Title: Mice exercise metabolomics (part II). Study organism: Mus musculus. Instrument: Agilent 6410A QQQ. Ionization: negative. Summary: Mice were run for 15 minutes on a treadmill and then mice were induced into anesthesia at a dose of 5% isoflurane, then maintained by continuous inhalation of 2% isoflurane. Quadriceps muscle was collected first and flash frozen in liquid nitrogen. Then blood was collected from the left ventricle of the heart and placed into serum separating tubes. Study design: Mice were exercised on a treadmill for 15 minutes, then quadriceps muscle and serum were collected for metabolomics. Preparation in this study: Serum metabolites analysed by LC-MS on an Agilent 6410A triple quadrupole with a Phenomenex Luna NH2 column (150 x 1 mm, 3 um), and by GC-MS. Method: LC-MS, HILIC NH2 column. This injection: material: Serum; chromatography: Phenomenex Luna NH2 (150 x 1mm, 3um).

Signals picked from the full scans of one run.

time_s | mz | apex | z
14 | 232.928 | 6.2e3 | -
29 | 232.927 | 6.2e3 | -
38 | 208.937 | 9.6e3 | -
47 | 248.975 | 6.9e3 | -
85 | 249.039 | 6.6e3 | -
86 | 247.043 | 1.5e4 | -
88 | 249.037 | 6.0e3 | -
92 | 675.483 | 7.5e3 | 1
94 | 600.513 | 6.4e4 | 1
94 | 572.483 | 5.2e3 | 1
94 | 682.587 | 5.0e3 | -
95 | 564.537 | 1.2e4 | 1
95 | 699.519 | 1.2e4 | 1
95 | 651.517 | 7.7e3 | -
95 | 598.499 | 6.2e3 | 1
95 | 725.537 | 5.8e3 | 1
96 | 624.558 | 3.5e4 | 1
96 | 653.532 | 9.0e3 | 1
96 | 435.289 | 5.9e3 | 1
97 | 336.329 | 2.3e4 | 1
97 | 59.016 | 1.9e4 | 1
97 | 396.349 | 1.1e4 | -
97 | 242.178 | 6.2e3 | 1
97 | 372.305 | 5.6e3 | 1
98 | 417.323 | 9.5e3 | 1
98 | 157.125 | 6.7e3 | 1
98 | 461.292 | 6.5e3 | 1
98 | 426.359 | 4.7e3 | 1
99 | 389.292 | 6.8e3 | 1
100 | 840.552 | 7.7e4 | 1
100 | 844.568 | 1.2e4 | -
101 | 864.579 | 2.7e5 | 1
101 | 892.606 | 2.6e4 | 1
101 | 890.589 | 1.5e4 | 1
101 | 850.569 | 1.2e4 | 1
101 | 862.561 | 9.8e3 | 1
101 | 888.576 | 9.4e3 | 1
101 | 848.586 | 6.5e3 | 1
101 | 846.605 | 6.0e3 | -
102 | 816.565 | 5.0e4 | -
102 | 790.554 | 2.1e4 | 1
102 | 820.577 | 1.6e4 | -
102 | 838.549 | 9.4e3 | -
102 | 836.547 | 7.3e3 | 1
102 | 445.189 | 6.7e3 | -
102 | 768.534 | 5.0e3 | -
102 | 826.556 | 4.7e3 | -
102 | 804.570 | 4.6e3 | 1
105 | 530.304 | 8.0e3 | 1
105 | 554.346 | 7.5e3 | 1
105 | 556.327 | 7.2e3 | 1
105 | 602.312 | 4.8e3 | 1
106 | 175.045 | 2.1e4 | -
109 | 247.045 | 1.3e4 | 1
113 | 372.304 | 6.6e3 | -
113 | 768.533 | 6.1e3 | -
113 | 762.519 | 5.7e3 | -
113 | 412.343 | 4.5e3 | -
113 | 746.508 | 4.4e3 | 1
117 | 843.560 | 2.5e4 | -
117 | 862.563 | 8.7e3 | 1
117 | 888.576 | 7.7e3 | 1
117 | 814.549 | 5.2e3 | 1
117 | 765.557 | 4.5e3 | -
118 | 864.578 | 2.6e5 | 1
118 | 840.563 | 1.1e5 | 1
118 | 818.587 | 7.9e4 | 1
118 | 600.513 | 6.7e4 | 1
118 | 816.568 | 5.2e4 | 1
118 | 892.606 | 3.5e4 | 1
118 | 792.565 | 3.4e4 | 1
118 | 790.559 | 2.6e4 | 1
118 | 794.552 | 2.0e4 | 1
118 | 850.568 | 1.5e4 | 1
118 | 890.588 | 1.5e4 | 1
118 | 396.349 | 1.3e4 | 1
118 | 789.610 | 1.2e4 | -
118 | 682.589 | 9.7e3 | 1
118 | 766.533 | 7.6e3 | 1
118 | 804.573 | 7.3e3 | 1
118 | 675.511 | 6.6e3 | 1
118 | 826.559 | 5.6e3 | 1
118 | 878.592 | 5.6e3 | 1
118 | 598.500 | 5.2e3 | -
118 | 572.483 | 4.6e3 | 1
119 | 624.558 | 6.4e4 | 1
119 | 844.588 | 2.1e4 | 1
119 | 699.519 | 1.7e4 | 1
119 | 651.521 | 1.1e4 | 1
119 | 846.612 | 1.1e4 | 1
119 | 627.523 | 1.0e4 | 1
119 | 836.547 | 9.5e3 | 1
119 | 848.591 | 8.5e3 | 1
119 | 703.549 | 8.3e3 | -
119 | 701.531 | 8.2e3 | 1
119 | 725.535 | 8.1e3 | 1
119 | 727.552 | 7.8e3 | 1
119 | 880.577 | 7.1e3 | 1
119 | 764.542 | 6.5e3 | -
119 | 680.574 | 6.3e3 | -
119 | 681.572 | 5.8e3 | -
119 | 309.225 | 4.9e3 | -
119 | 242.178 | 4.4e3 | -
120 | 564.537 | 3.4e4 | 1
120 | 59.015 | 2.7e4 | -
120 | 653.535 | 2.0e4 | 1
120 | 679.550 | 1.2e4 | -
120 | 677.534 | 1.1e4 | 1
120 | 610.544 | 5.1e3 | 1
120 | 622.543 | 4.9e3 | 1
120 | 871.649 | 4.6e3 | -
120 | 708.648 | 4.5e3 | 1
120 | 826.674 | 4.4e3 | 1
121 | 281.249 | 1.1e4 | 1
121 | 706.635 | 9.9e3 | 1
121 | 283.265 | 8.6e3 | 1
121 | 389.291 | 6.8e3 | -
121 | 461.292 | 5.5e3 | 1
121 | 279.234 | 5.4e3 | -
122 | 336.328 | 9.7e4 | 1
122 | 255.234 | 2.1e4 | -
122 | 445.187 | 1.9e4 | 1
122 | 417.322 | 1.0e4 | -
122 | 473.219 | 8.0e3 | 1
122 | 646.614 | 4.8e3 | 1
122 | 239.061 | 4.5e3 | 1
143 | 818.554 | 6.7e3 | -
143 | 844.559 | 4.4e3 | -
147 | 955.973 | 5.1e4 | 1
147 | 996.011 | 1.4e4 | 1
147 | 978.979 | 8.4e3 | -
148 | 235.181 | 7.1e3 | -
150 | 121.041 | 1.2e4 | -
150 | 826.675 | 8.3e3 | 1
150 | 264.159 | 7.9e3 | -
150 | 798.642 | 6.6e3 | 1
150 | 578.335 | 6.2e3 | 1
150 | 826.556 | 4.5e3 | -
151 | 864.577 | 1.8e5 | 1
151 | 818.586 | 6.9e4 | 1
151 | 554.345 | 3.1e4 | 1
151 | 794.557 | 2.4e4 | 1
151 | 804.561 | 2.1e4 | 1
151 | 892.606 | 2.1e4 | 1
151 | 626.347 | 1.6e4 | 1
151 | 530.301 | 1.3e4 | 1
151 | 556.326 | 1.2e4 | 1
151 | 890.589 | 9.6e3 | 1
151 | 802.563 | 9.5e3 | -
151 | 582.374 | 9.5e3 | 1
151 | 850.571 | 9.2e3 | 1
151 | 862.559 | 9.2e3 | 1
151 | 871.685 | 6.5e3 | -
151 | 821.587 | 6.1e3 | -
151 | 888.576 | 5.8e3 | 1
152 | 814.542 | 8.0e3 | 1
152 | 602.313 | 6.9e3 | 1
152 | 862.647 | 4.8e3 | 1
153 | 836.526 | 5.9e4 | 1
153 | 838.539 | 4.1e4 | 1
153 | 834.514 | 1.1e4 | 1
154 | 790.541 | 1.4e6 | 1
154 | 788.525 | 3.4e5 | 1
154 | 774.545 | 3.0e5 | 1
154 | 772.530 | 2.0e5 | 1
154 | 770.517 | 2.4e4 | 1
154 | 810.508 | 1.3e4 | 1
154 | 812.524 | 1.1e4 | 1
155 | 762.511 | 8.8e5 | 1
155 | 746.515 | 6.5e5 | 1
155 | 786.509 | 1.5e5 | 1
155 | 766.540 | 1.4e5 | 1
155 | 760.514 | 4.1e4 | 1
155 | 327.233 | 9.2e3 | 1
155 | 784.494 | 8.7e3 | 1
155 | 720.499 | 4.9e3 | 1
156 | 738.509 | 4.6e4 | 1
156 | 722.514 | 3.7e4 | 1
156 | 726.545 | 2.3e4 | 1
156 | 740.522 | 1.7e4 | 1
156 | 698.514 | 6.7e3 | 1
156 | 736.508 | 6.7e3 | 1
156 | 734.483 | 6.5e3 | 1
157 | 742.540 | 3.2e4 | 1
157 | 700.529 | 1.9e4 | 1
157 | 714.511 | 1.5e4 | 1
157 | 728.559 | 1.2e4 | 1
157 | 716.525 | 1.2e4 | 1
169 | 737.593 | 9.6e3 | -
169 | 789.610 | 4.4e3 | -
170 | 777.579 | 4.9e3 | 1
171 | 825.604 | 1.0e4 | 1
171 | 779.601 | 5.1e3 | 1
172 | 819.532 | 8.6e3 | 1
175 | 193.071 | 8.2e3 | -
175 | 783.559 | 6.2e3 | 1
175 | 464.315 | 5.1e3 | -
177 | 253.094 | 8.1e3 | 1
177 | 462.300 | 6.5e3 | 1
178 | 480.310 | 2.9e4 | 1
178 | 821.540 | 6.9e3 | 1
178 | 473.284 | 6.7e3 | 1
179 | 524.279 | 8.1e4 | 1
179 | 207.070 | 1.4e4 | -
179 | 436.284 | 1.1e4 | 1
179 | 890.637 | 8.3e3 | 1
181 | 888.624 | 1.1e4 | 1
181 | 478.294 | 9.1e3 | 1
181 | 500.278 | 8.2e3 | 1
182 | 421.227 | 1.1e5 | 1
182 | 465.306 | 5.9e3 | 1
182 | 795.527 | 4.9e3 | 1
183 | 476.279 | 4.4e3 | 1
184 | 773.534 | 3.2e4 | -
184 | 452.279 | 1.5e4 | 1
184 | 771.518 | 1.1e4 | -
184 | 761.535 | 4.6e3 | -
185 | 769.504 | 6.3e3 | 1
186 | 747.519 | 2.5e5 | 1
186 | 745.503 | 3.2e4 | -
186 | 805.479 | 4.5e3 | -
188 | 721.502 | 1.8e4 | 1
189 | 719.486 | 9.1e3 | 1
190 | 293.179 | 1.6e4 | 1
190 | 243.063 | 9.1e3 | -
193 | 309.175 | 4.5e3 | 1
194 | 279.039 | 2.0e4 | 1
194 | 279.164 | 1.2e4 | 1
195 | 339.200 | 2.2e4 | 1
195 | 247.042 | 5.7e3 | -
198 | 265.148 | 3.7e4 | 1
199 | 248.973 | 7.3e3 | -
200 | 325.185 | 1.4e5 | 1
200 | 569.254 | 4.6e3 | 1
205 | 215.033 | 6.4e4 | 1
205 | 183.012 | 5.0e3 | -
206 | 311.169 | 1.7e5 | 1
208 | 239.069 | 6.3e3 | -
210 | 337.311 | 6.2e3 | 1
211 | 297.153 | 4.4e4 | 1
214 | 499.364 | 5.9e3 | -
215 | 297.279 | 4.5e3 | 1
217 | 309.281 | 2.8e4 | 1
219 | 331.264 | 2.1e4 | 1
220 | 909.551 | 1.9e5 | 1
220 | 363.211 | 1.1e4 | 1
221 | 327.234 | 3.2e5 | 1
221 | 911.564 | 9.7e4 | 1
222 | 329.249 | 8.9e4 | 1
222 | 365.217 | 5.9e3 | -
223 | 890.576 | 4.4e3 | 1
224 | 885.553 | 8.4e5 | 1
224 | 907.534 | 9.2e3 | 1
225 | 283.265 | 3.5e5 | 1
225 | 307.264 | 1.6e4 | -
226 | 943.509 | 5.1e3 | 1
228 | 883.535 | 5.1e4 | 1
228 | 305.248 | 3.8e4 | 1
229 | 881.520 | 2.0e4 | 1
230 | 303.233 | 2.1e5 | 1
230 | 89.026 | 6.3e3 | -
230 | 339.209 | 4.6e3 | 1
231 | 281.250 | 8.9e5 | 1
231 | 269.249 | 2.0e4 | 1
231 | 317.226 | 4.5e3 | 1
232 | 861.551 | 4.0e4 | 1
232 | 857.520 | 3.5e4 | 1
233 | 301.218 | 4.0e4 | 1
233 | 859.534 | 1.8e4 | 1
234 | 837.550 | 2.7e4 | 1
235 | 835.535 | 4.1e4 | 1
236 | 279.234 | 4.8e5 | 1
236 | 833.520 | 2.1e4 | 1
237 | 267.234 | 1.0e4 | 1
238 | 255.234 | 1.1e6 | 1
238 | 351.222 | 5.9e3 | -
238 | 119.035 | 5.3e3 | -
240 | 277.218 | 2.5e4 | 1
241 | 809.519 | 1.0e4 | 1
241 | 89.031 | 6.5e3 | -
245 | 310.127 | 2.9e4 | -
246 | 253.218 | 9.7e4 | 1
246 | 131.088 | 6.0e3 | -
246 | 297.245 | 4.6e3 | 1
248 | 241.218 | 1.7e4 | 1
249 | 366.109 | 7.0e3 | -
250 | 367.106 | 3.0e4 | 1
258 | 227.202 | 3.8e4 | 1
258 | 509.289 | 4.5e3 | -
259 | 239.129 | 6.7e3 | 1
262 | 157.037 | 5.3e3 | 1
265 | 172.991 | 4.6e3 | -
278 | 89.044 | 8.1e3 | -
279 | 166.038 | 1.1e4 | -
280 | 283.114 | 1.7e4 | -
280 | 690.317 | 6.1e3 | -
281 | 261.132 | 6.4e3 | -
282 | 130.064 | 2.3e5 | 1
282 | 88.041 | 1.9e5 | -
283 | 199.171 | 6.0e3 | 1
285 | 472.179 | 9.7e3 | -
285 | 299.092 | 5.2e3 | 1
286 | 112.052 | 6.9e3 | -
298 | 188.022 | 6.6e3 | -
299 | 291.168 | 1.0e4 | -
301 | 116.073 | 1.6e4 | 1
303 | 895.319 | 4.6e3 | -
309 | 293.177 | 2.1e4 | 1
309 | 196.075 | 5.9e3 | -
313 | 146.083 | 8.2e3 | -
314 | 179.057 | 1.2e4 | -
315 | 164.073 | 3.4e4 | -
316 | 114.057 | 1.3e4 | -
318 | 203.084 | 1.4e4 | -
319 | 171.140 | 5.9e3 | 1
327 | 242.081 | 7.1e3 | 1
328 | 292.074 | 6.5e3 | -
332 | 148.045 | 1.0e4 | -
334 | 377.087 | 4.1e4 | -
334 | 379.085 | 1.5e4 | -
337 | 139.009 | 9.0e3 | 1
338 | 872.638 | 5.2e3 | 1
339 | 378.090 | 6.2e3 | -
345 | 884.540 | 4.8e3 | -
346 | 882.528 | 1.5e4 | 1
347 | 878.499 | 4.5e3 | 1
349 | 157.125 | 3.3e4 | 1
350 | 848.546 | 7.6e3 | 1
351 | 880.514 | 1.7e4 | 1
357 | 212.004 | 5.7e3 | 1
357 | 818.536 | 4.6e3 | 1
361 | 838.555 | 2.1e4 | 1
362 | 834.531 | 5.6e5 | 1
362 | 135.033 | 1.8e4 | -
363 | 856.512 | 4.8e3 | -
363 | 892.488 | 4.8e3 | -
369 | 832.514 | 2.2e4 | 1
371 | 810.530 | 4.3e4 | 1
372 | 812.544 | 2.8e4 | 1
372 | 820.515 | 7.9e3 | 1
374 | 830.498 | 7.4e3 | 1
377 | 599.321 | 2.5e4 | 1
378 | 806.499 | 8.2e4 | 1
379 | 130.055 | 2.4e4 | 1
380 | 143.109 | 8.1e3 | -
381 | 788.546 | 1.3e5 | 1
384 | 786.530 | 5.4e4 | 1
384 | 782.498 | 4.9e3 | 1
387 | 619.290 | 2.0e4 | 1
388 | 848.545 | 2.2e4 | 1
388 | 784.512 | 4.5e3 | 1
394 | 760.513 | 1.2e4 | 1
394 | 824.544 | 4.8e3 | 1
395 | 329.192 | 1.5e4 | 1
397 | 243.046 | 6.3e3 | 1
402 | 247.043 | 1.7e4 | 1
405 | 129.094 | 4.8e3 | -
407 | 145.089 | 6.6e3 | -
409 | 175.095 | 4.8e3 | -
423 | 321.096 | 9.1e3 | 1
425 | 182.014 | 8.4e4 | 1
425 | 149.988 | 8.1e3 | -
427 | 175.044 | 1.8e4 | 1
433 | 267.075 | 3.6e4 | 1
433 | 115.078 | 8.0e3 | 1
433 | 173.095 | 6.1e3 | 1
435 | 303.052 | 7.1e3 | -
436 | 139.986 | 5.1e3 | -
448 | 242.176 | 3.4e4 | 1
448 | 541.137 | 4.8e3 | -
449 | 278.152 | 4.6e3 | 1
451 | 181.070 | 6.8e3 | -
453 | 539.139 | 1.2e4 | -
455 | 180.067 | 5.4e4 | -
459 | 261.057 | 5.0e3 | -
460 | 247.041 | 2.0e4 | 1
467 | 255.241 | 6.5e3 | -
471 | 271.013 | 2.6e4 | -
473 | 628.176 | 1.3e4 | -
474 | 955.972 | 2.4e4 | -
474 | 771.062 | 9.9e3 | -
477 | 896.077 | 8.9e3 | 1
484 | 117.056 | 9.3e3 | -
484 | 771.479 | 7.0e3 | 2
487 | 772.483 | 6.1e3 | 2
493 | 1000.111 | 2.6e4 | -
493 | 502.050 | 6.4e3 | -
493 | 1189.628 | 6.3e3 | 1
494 | 125.010 | 9.8e4 | -
494 | 1002.110 | 9.2e3 | 1
494 | 753.076 | 8.0e3 | -
494 | 936.601 | 7.8e3 | 1
494 | 760.485 | 4.5e3 | 2
495 | 249.022 | 2.6e5 | 1
495 | 1186.630 | 2.3e4 | -
495 | 1188.130 | 1.6e4 | 2
495 | 1124.624 | 1.6e4 | 1
496 | 499.051 | 2.3e5 | -
496 | 874.096 | 1.9e5 | 1
496 | 126.005 | 1.4e5 | 1
